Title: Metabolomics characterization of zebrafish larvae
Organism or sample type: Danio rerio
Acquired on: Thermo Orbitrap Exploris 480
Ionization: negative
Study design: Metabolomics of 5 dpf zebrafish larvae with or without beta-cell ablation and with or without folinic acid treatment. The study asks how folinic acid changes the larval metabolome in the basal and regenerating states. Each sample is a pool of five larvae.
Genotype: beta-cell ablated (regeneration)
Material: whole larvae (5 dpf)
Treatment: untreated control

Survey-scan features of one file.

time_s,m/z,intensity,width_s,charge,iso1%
138,302.088,9.6e4,4,-,-
138,162.914,9.6e4,6,-,-
138,152.035,9.5e4,5,-,-
138,112.988,9.0e4,18,-,-
138,337.238,8.3e4,12,-,-
138,174.982,7.5e4,17,-,-
138,166.040,7.0e4,5,-,-
138,199.018,6.6e4,5,-,-
138,311.187,4.5e5,7,1,16
138,227.165,3.9e5,10,-,-
138,347.996,3.7e5,5,-,-
138,173.495,3.2e5,5,-,-
138,234.081,2.9e5,7,-,-
138,110.976,2.8e5,5,-,-
138,193.087,2.8e5,7,-,-
138,195.103,2.2e5,5,-,-
138,220.088,2.2e5,5,-,-
138,138.020,2.1e5,5,-,-
138,151.113,1.6e5,5,-,-
138,315.012,1.6e5,4,-,-
138,209.118,1.4e5,5,-,-
138,206.155,1.3e5,5,-,-
138,179.071,1.1e5,4,-,-
138,415.234,8.7e4,7,-,-
138,313.166,8.3e4,12,-,-
138,271.155,7.5e4,11,-,-
138,305.125,7.3e4,5,-,-
139,324.255,2.2e5,14,-,-
139,146.966,2.2e5,9,-,-
139,248.166,9.7e4,8,-,-
139,268.040,7.7e4,5,-,-
139,355.249,6.1e4,8,-,-
140,332.038,2.7e5,7,-,-
140,448.174,1.5e5,5,-,-
140,372.166,7.2e4,7,-,-
140,219.103,6.6e4,7,-,-
140,254.049,6.1e5,5,1,13
140,241.145,5.5e5,9,1,15
140,428.184,4.5e5,6,1,19
140,403.234,2.8e5,10,-,-
140,97.612,2.4e5,5,-,-
140,373.045,2.2e5,5,-,-
140,182.046,1.9e5,5,-,-
140,431.184,1.6e5,4,-,-
140,284.113,1.5e5,5,-,-
140,155.071,1.5e5,7,-,-
140,221.118,1.4e5,5,-,-
140,97.724,1.2e5,5,-,-
140,196.134,1.2e5,5,-,-
140,374.047,9.8e4,9,-,-
140,149.024,9.4e4,7,-,-
140,337.250,9.3e4,7,-,-
140,360.149,7.5e4,6,-,-
140,504.308,6.4e4,4,-,-
140,205.160,6.1e4,5,-,-
140,331.191,5.8e4,10,-,-
141,169.087,6.0e5,5,1,11
141,852.482,4.4e5,6,1,55
141,756.611,4.2e5,12,-,-
141,199.134,2.8e5,11,-,-
141,243.197,2.6e5,5,-,-
141,231.008,1.6e5,12,-,-
141,299.223,1.1e5,9,-,-
141,315.254,1.1e5,8,-,-
141,215.347,8.3e4,7,-,-
141,226.145,7.9e4,5,-,-
141,371.244,7.3e4,5,-,-
141,325.119,6.9e4,5,-,-
141,745.503,6.5e4,8,-,-
141,466.229,6.3e4,7,-,-
141,333.207,6.0e4,16,-,-
142,444.188,4.4e5,5,1,20
142,249.088,3.6e5,5,-,-
142,755.607,1.9e5,13,-,-
142,336.149,1.4e5,6,-,-
142,252.088,1.3e5,5,-,-
142,188.952,1.1e5,9,-,-
142,158.993,9.9e4,7,-,-
142,754.604,9.9e4,8,-,-
142,401.218,9.2e4,8,-,-
142,247.544,8.6e4,3,-,-
142,395.244,7.0e4,5,-,-
142,252.161,7.0e4,6,-,-
142,162.056,6.0e4,4,-,-
142,215.129,5.8e4,9,-,-
142,220.065,4.1e5,7,-,-
142,300.055,3.3e5,5,-,-
142,192.067,3.3e5,6,1,12
142,328.043,2.9e5,5,-,-
142,263.023,1.8e5,5,-,-
142,217.144,7.8e4,5,-,-
142,720.469,7.0e4,14,-,-
143,116.929,5.5e5,4,-,-
143,255.160,3.2e5,7,1,19
143,173.025,7.8e4,5,-,-
143,268.155,6.8e4,7,-,-
143,190.949,6.1e4,9,-,-
143,196.911,5.5e4,5,-,-
143,146.035,5.5e4,9,-,-
144,180.067,6.2e5,5,1,11
